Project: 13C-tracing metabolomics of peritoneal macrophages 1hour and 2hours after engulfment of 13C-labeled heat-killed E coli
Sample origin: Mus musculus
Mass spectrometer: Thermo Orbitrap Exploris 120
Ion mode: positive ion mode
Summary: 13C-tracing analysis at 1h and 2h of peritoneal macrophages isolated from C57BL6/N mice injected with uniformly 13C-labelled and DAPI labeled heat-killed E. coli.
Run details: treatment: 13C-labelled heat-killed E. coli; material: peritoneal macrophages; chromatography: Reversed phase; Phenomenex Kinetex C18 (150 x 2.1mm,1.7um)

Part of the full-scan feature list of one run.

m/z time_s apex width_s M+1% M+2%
415.188 182 1.6e5 2 20 -
792.555 182 1.6e5 16 45 -
230.140 183 5.0e4 2 - -
806.569 183 9.3e5 3 51 -
830.568 183 7.4e5 2 50 -
816.589 183 5.1e5 2 48 -
788.558 183 4.1e5 2 43 -
754.536 183 2.9e5 2 42 -
140.068 183 2.2e5 2 - -
814.574 183 1.9e5 2 45 -
86.729 183 1.2e5 2 - -
80.618 183 1.2e5 3 - -
802.537 183 1.1e5 2 49 -
860.615 183 1.0e5 2 48 -
301.075 183 7.8e4 4 - -
842.604 183 7.6e4 2 - -
833.649 183 6.2e4 2 54 -
518.322 183 6.1e4 2 - -
790.573 183 5.2e5 2 44 -
560.502 183 3.7e5 5 37 -
742.573 183 3.6e5 2 48 -
876.552 183 3.3e5 2 51 17
766.575 183 3.1e5 24 49 -
818.604 183 2.7e5 2 43 -
828.552 183 2.5e5 2 46 -
740.557 183 2.4e5 2 63 -
794.570 183 2.1e5 20 - -
856.582 183 1.6e5 3 43 -
395.220 183 1.5e5 2 21 36
834.601 183 1.5e5 43 - -
835.667 183 1.5e5 5 60 -
793.594 183 9.3e4 12 - -
840.590 183 9.1e4 2 - -
848.539 183 8.4e4 3 - -
421.233 183 8.2e4 5 - -
728.521 183 8.0e4 2 - -
844.620 183 7.6e4 2 61 -
714.541 183 7.0e4 2 - -
89.395 183 6.4e4 2 - -
858.598 183 6.3e4 2 51 -
85.399 183 4.7e4 2 - -
538.520 183 3.2e5 6 38 9
112.520 183 1.5e5 4 - -
100.063 183 4.8e4 5 - -
112.087 184 8.2e5 1 - -
101.035 184 5.1e5 2 - -
140.082 184 4.7e5 5 - -
138.103 184 4.1e5 1 - -
99.092 184 3.4e5 1 - -
113.108 184 2.8e5 1 - -
140.118 184 2.6e5 1 - -
114.103 184 2.1e5 1 - -
129.066 184 1.8e5 1 - -
115.050 184 1.7e5 3 - -
131.082 184 1.6e5 1 - -
115.087 184 1.6e5 1 - -
101.108 184 1.4e5 2 - -
798.541 184 5.6e4 22 - -
582.458 184 5.1e4 2 - -
147.067 184 5.0e4 3 - -
171.160 184 4.8e4 6 - -
884.609 184 5.2e4 3 - -
520.509 184 8.5e4 9 - -
862.625 184 4.9e4 4 72 -
344.262 184 1.4e5 3 24 -
499.361 185 6.6e4 2 - -
816.553 185 6.0e4 18 - -
455.334 186 5.5e4 2 - -
125.107 186 1.2e5 4 - -
357.147 186 1.9e5 11 - -
770.606 186 4.7e4 6 - -
205.145 187 4.8e4 5 - -
756.033 187 6.4e4 2 - -
758.009 187 5.0e4 2 95 -
733.519 188 1.7e5 2 56 -
735.997 188 1.0e5 2 75 -
370.277 188 1.0e5 2 - -
810.682 188 5.0e4 12 - -
758.222 188 4.9e4 33 - -
753.054 188 6.5e4 13 - -
711.506 188 2.4e5 2 61 -
429.373 188 7.2e4 6 - -
713.983 189 1.5e5 2 78 -
691.970 189 2.0e5 2 78 -
694.448 189 6.1e4 2 76 -
689.492 190 3.2e5 2 73 -
457.287 190 5.7e4 2 - -
502.345 190 5.0e4 2 - -
785.589 190 2.8e5 43 - -
832.665 190 9.0e4 11 48 -
479.269 190 5.9e4 2 - -
425.135 190 4.7e4 6 - -
610.185 190 5.3e5 10 50 -
175.098 190 1.9e5 2 - -
162.103 190 6.4e4 3 - -
830.649 190 5.9e4 11 50 -
243.134 190 5.8e4 10 - -
207.160 190 5.4e4 2 - -
214.109 190 4.9e4 3 - -
205.145 190 4.8e4 2 - -
101.071 190 6.6e5 3 - -
667.479 190 4.8e5 2 56 -
669.957 190 2.7e5 2 67 -
70.065 190 1.5e5 2 - -
672.435 190 8.6e4 2 57 -
98.080 190 4.6e4 8 - -
471.366 191 8.7e4 3 33 -
613.182 191 7.4e4 8 - -
87.092 191 8.0e5 3 - -
466.410 191 5.5e4 3 - -
645.466 191 5.7e5 2 64 -
628.195 191 4.2e5 2 52 30
647.944 191 3.9e5 2 72 -
633.150 191 1.7e5 2 50 32
112.520 192 1.2e5 2 - -
650.422 192 1.1e5 2 64 -
656.227 192 5.4e4 2 - -
612.181 192 1.8e5 10 - -
628.408 192 1.1e5 2 55 -
623.453 192 6.6e5 2 64 -
625.931 192 4.5e5 2 69 -
110.522 192 5.7e4 2 - -
218.104 193 5.7e4 4 - -
159.067 193 4.6e4 3 - -
172.115 193 2.6e5 2 - -
471.105 193 1.7e5 2 - -
473.103 193 9.3e4 3 - -
188.979 193 8.6e4 74 - -
554.463 193 5.3e4 2 - -
601.440 193 7.6e5 2 63 -
603.918 193 5.5e5 2 69 -
606.395 193 1.6e5 2 56 -
204.088 193 5.4e4 4 - -
820.622 194 5.3e4 26 - -
593.442 194 4.6e4 1 - -
579.427 194 8.7e5 2 65 -
581.904 194 6.6e5 2 66 -
584.382 194 1.5e5 2 62 -
112.520 194 1.4e5 3 - -
829.556 194 1.2e5 9 - -
353.230 195 5.3e4 9 - -
129.102 195 5.0e4 3 - -
562.369 195 1.8e5 2 69 -
840.590 195 5.6e4 10 - -
548.900 195 5.2e4 1 - -
559.891 195 6.8e5 2 59 -
443.205 195 7.4e4 3 - -
427.339 195 7.3e4 2 - -
422.384 195 5.4e4 2 - -
693.455 195 4.8e4 2 - -
175.098 196 1.5e5 3 - -
571.429 196 6.1e4 1 - -
135.067 196 5.6e4 38 - -
828.552 196 2.4e5 10 - -
814.573 196 1.1e5 7 47 -
842.604 196 4.9e4 7 - -
535.400 197 9.1e5 2 67 -
537.878 197 7.3e5 2 61 -
540.356 197 2.0e5 2 45 -
140.068 197 1.8e5 11 - -
110.522 197 5.0e4 8 - -
684.203 197 4.9e4 17 - -
526.887 197 4.8e4 2 81 -
284.295 197 1.5e5 2 - -
112.520 197 1.1e5 3 - -
515.865 198 7.7e5 2 54 -
518.343 198 1.6e5 2 77 -
175.098 198 1.4e5 3 - -
487.231 198 1.2e5 3 - -
165.077 198 7.3e4 1 - -
491.374 199 8.6e5 2 54 -
493.852 199 7.2e5 2 56 -
249.182 199 5.5e4 17 - -
371.163 199 2.5e5 7 19 -
496.330 199 1.5e5 2 62 -
310.310 199 1.2e5 2 - -
964.715 199 4.7e4 1 - -
112.520 200 9.8e4 4 - -
471.839 200 5.1e5 2 62 -
469.361 200 4.5e5 2 49 -
541.121 200 3.4e5 6 - -
564.197 200 1.5e5 7 45 -
540.160 200 1.2e5 6 - -
920.689 200 8.3e4 2 59 -
524.371 200 5.3e4 12 - -
156.150 200 4.8e4 4 - -
520.139 200 4.7e4 7 - -
474.316 200 1.3e5 2 64 -
439.150 200 5.1e4 12 - -
543.118 201 8.8e4 7 36 -
531.258 201 6.8e4 3 - -
542.121 201 1.6e5 6 - -
230.140 201 4.9e4 29 - -
208.119 201 4.6e4 12 - -
876.663 201 1.3e5 2 46 -
452.303 201 8.7e4 3 70 -
539.162 201 4.3e5 6 - -
449.826 201 1.5e5 2 59 -
519.139 202 9.3e4 6 - -
557.095 202 5.4e4 6 - -
427.267 202 5.3e4 13 - -
575.284 202 4.8e4 3 - -
670.468 202 4.7e4 4 - -
837.591 202 5.4e4 2 - -
832.637 203 1.3e5 2 41 -
112.520 203 1.0e5 2 - -
770.605 203 5.1e4 4 - -
141.066 203 4.6e4 2 - -
243.135 203 4.6e4 4 - -
152.101 203 4.5e4 9 - -
788.610 204 1.8e5 2 38 -
793.564 204 5.4e4 2 - -
112.520 204 1.3e5 3 - -
524.452 204 5.7e4 4 - -
529.408 204 5.7e4 4 - -
336.326 204 7.0e4 2 - -
175.098 205 1.9e5 3 - -
152.082 205 1.1e5 4 - -
177.077 205 7.0e4 5 - -
72.044 205 5.1e4 9 - -
214.109 205 4.6e4 4 - -
690.507 205 5.3e4 18 - -
280.097 205 4.8e4 34 - -
168.113 206 4.9e4 20 - -
155.129 207 2.9e5 4 - -
196.156 207 1.6e5 3 - -
208.156 207 1.6e5 3 - -
166.134 207 1.1e5 5 - -
233.151 207 1.1e5 5 - -
103.087 207 9.4e4 2 - -
235.167 207 8.9e4 4 - -
183.124 207 6.4e4 2 - -
123.079 207 5.6e5 2 - -
179.093 207 3.5e5 3 - -
700.557 207 1.2e5 2 56 -
166.097 207 1.1e5 6 - -
176.106 207 9.3e4 2 - -
139.098 207 9.2e4 2 - -
127.087 207 7.2e4 4 - -
174.090 207 5.5e4 6 - -
243.135 207 4.8e4 5 - -
197.103 207 4.6e4 12 - -
87.055 207 4.6e4 2 - -
74.060 207 2.2e5 8 - -
441.355 207 1.6e5 2 24 -
120.056 207 1.3e5 10 - -
284.295 207 5.5e4 2 - -
115.123 207 5.3e4 6 - -
609.416 207 5.0e4 5 - -
770.510 207 1.2e5 16 - -
764.523 208 6.5e5 12 - -
656.531 208 1.2e5 2 42 -
776.233 208 6.2e4 2 69 53
770.606 208 5.4e4 4 - -
190.109 209 2.3e5 5 - -
150.103 209 2.0e5 14 - -
162.103 209 5.8e4 15 - -
126.066 209 5.5e4 7 - -
175.098 209 1.9e5 4 - -
176.093 209 1.3e5 5 - -
188.093 209 1.2e5 3 - -
612.505 209 1.1e5 2 35 -
216.125 209 6.9e4 16 - -
243.135 209 4.6e4 1 - -
200.093 209 1.3e5 5 - -
217.120 209 1.3e5 2 - -
231.135 209 8.4e4 5 - -
220.119 209 4.8e4 6 - -
168.150 209 4.7e4 10 - -
177.113 210 2.4e5 5 - -
381.352 210 1.5e5 4 33 -
245.151 210 5.4e4 16 - -
180.149 210 4.6e4 12 - -
204.124 210 1.5e5 5 - -
247.167 210 6.9e4 8 - -
568.479 210 8.2e4 2 - -
786.505 211 2.3e5 14 43 -
140.118 211 2.8e5 4 - -
125.107 211 2.3e5 2 - -
114.103 211 1.9e5 4 - -
101.108 211 1.6e5 2 - -
119.082 211 7.5e4 2 - -
771.514 211 6.8e4 12 - -
123.092 211 6.7e4 5 - -
182.140 211 5.9e4 7 - -
144.113 211 4.9e4 10 - -
113.090 211 4.6e4 14 - -
136.087 211 4.4e5 4 - -
765.526 211 2.9e5 12 - -
138.066 211 1.7e5 24 - -
137.082 211 1.3e5 5 - -
70.065 211 1.2e5 2 - -
115.087 211 1.2e5 7 - -
148.087 211 1.1e5 5 - -
128.082 211 7.3e4 2 - -
748.528 211 3.7e5 15 45 -
531.408 211 1.7e5 5 36 -
524.452 211 7.3e4 2 - -
808.487 211 6.7e4 10 - -
529.408 211 5.8e4 1 - -
205.145 211 4.9e4 12 - -
553.390 212 4.9e5 8 29 6
576.466 212 1.1e5 5 - -
173.082 212 7.7e4 16 - -
214.109 212 6.4e4 6 - -
112.520 212 1.1e5 5 - -
485.382 212 4.7e4 2 - -
480.426 213 4.6e4 2 - -
441.355 214 6.4e4 2 - -
436.400 214 5.1e4 2 - -
110.522 214 5.0e4 9 - -
142.134 214 1.1e5 2 - -
154.097 214 9.2e4 19 - -
170.092 214 8.8e4 2 - -
229.120 214 7.3e4 9 - -
117.066 214 5.0e4 6 - -
127.106 214 8.2e4 2 - -
209.103 215 6.5e4 20 - -
156.150 215 6.1e4 6 - -
391.284 215 5.3e4 2 - -
140.068 216 1.5e5 2 - -
112.520 216 1.2e5 6 - -
832.583 216 5.3e5 4 51 -
423.252 216 9.5e4 2 25 37
235.167 216 9.3e4 15 - -
788.559 216 8.5e4 2 60 -
754.537 216 7.2e4 3 57 -
840.589 216 5.5e4 4 61 -
261.182 216 4.8e4 5 - -
707.500 216 4.6e4 5 - -
756.552 216 3.9e5 4 42 -
742.573 216 1.4e5 4 49 -
816.589 216 1.3e5 3 62 -
814.573 216 1.2e5 2 36 -
790.572 216 1.2e5 4 50 -
740.557 216 8.9e4 2 51 -
430.381 216 8.3e4 6 47 -
860.615 216 5.7e4 5 - -
429.373 217 9.0e4 6 - -
728.521 217 7.6e4 3 - -
610.489 217 4.7e4 2 - -
90.977 217 8.2e5 37 - -
145.954 217 4.7e4 55 - -
154.134 217 1.5e5 4 - -
139.123 217 7.4e4 7 - -
169.108 217 6.3e4 4 - -
153.114 217 8.6e5 6 6 -
111.092 217 8.4e5 4 - -
112.087 217 8.2e5 6 5 -
163.098 217 7.5e5 8 9 -
151.098 217 5.9e5 8 - -
123.079 217 5.9e5 8 - -
122.071 217 5.4e5 8 - -
140.082 217 5.2e5 4 5 -
101.035 217 5.0e5 3 - -
165.113 217 4.9e5 8 - -
167.129 217 4.4e5 6 - -
138.103 217 4.0e5 4 7 -
149.082 217 3.7e5 9 - -
99.092 217 3.4e5 4 - -
161.082 217 3.3e5 8 9 -
155.129 217 3.0e5 6 - -
113.107 217 2.8e5 4 - -
179.093 217 2.8e5 6 - -
194.140 217 2.8e5 6 - -
192.124 217 2.6e5 6 - -
95.061 217 2.5e5 6 - -
152.118 217 2.5e5 4 - -
179.129 217 2.5e5 7 - -
109.076 217 2.2e5 8 - -
114.103 217 2.1e5 4 - -
98.072 217 2.0e5 8 - -
181.145 217 1.9e5 6 - -
178.109 217 1.9e5 13 - -
206.140 217 1.8e5 8 - -
180.124 217 1.8e5 6 - -
202.109 217 1.7e5 13 - -
208.156 217 1.7e5 13 - -
167.093 217 1.6e5 6 - -
70.065 217 1.4e5 6 - -
101.108 217 1.4e5 6 - -
160.074 217 1.2e5 4 - -
142.134 217 1.0e5 3 - -
139.098 217 9.8e4 6 - -
191.129 217 9.4e4 8 - -
134.071 217 9.1e4 5 - -
164.118 217 9.0e4 9 - -
220.156 217 8.9e4 5 - -
219.135 217 8.6e4 14 - -
85.040 217 8.2e4 6 - -
100.059 217 8.0e4 6 - -
135.079 217 7.9e4 4 - -
147.067 217 7.4e4 5 - -
181.108 217 7.4e4 14 - -
221.151 217 7.1e4 10 - -
108.056 217 6.9e4 5 - -
124.051 217 5.8e4 7 - -
249.182 217 5.7e4 6 - -
159.067 217 5.2e4 11 - -
100.040 217 4.9e4 5 - -
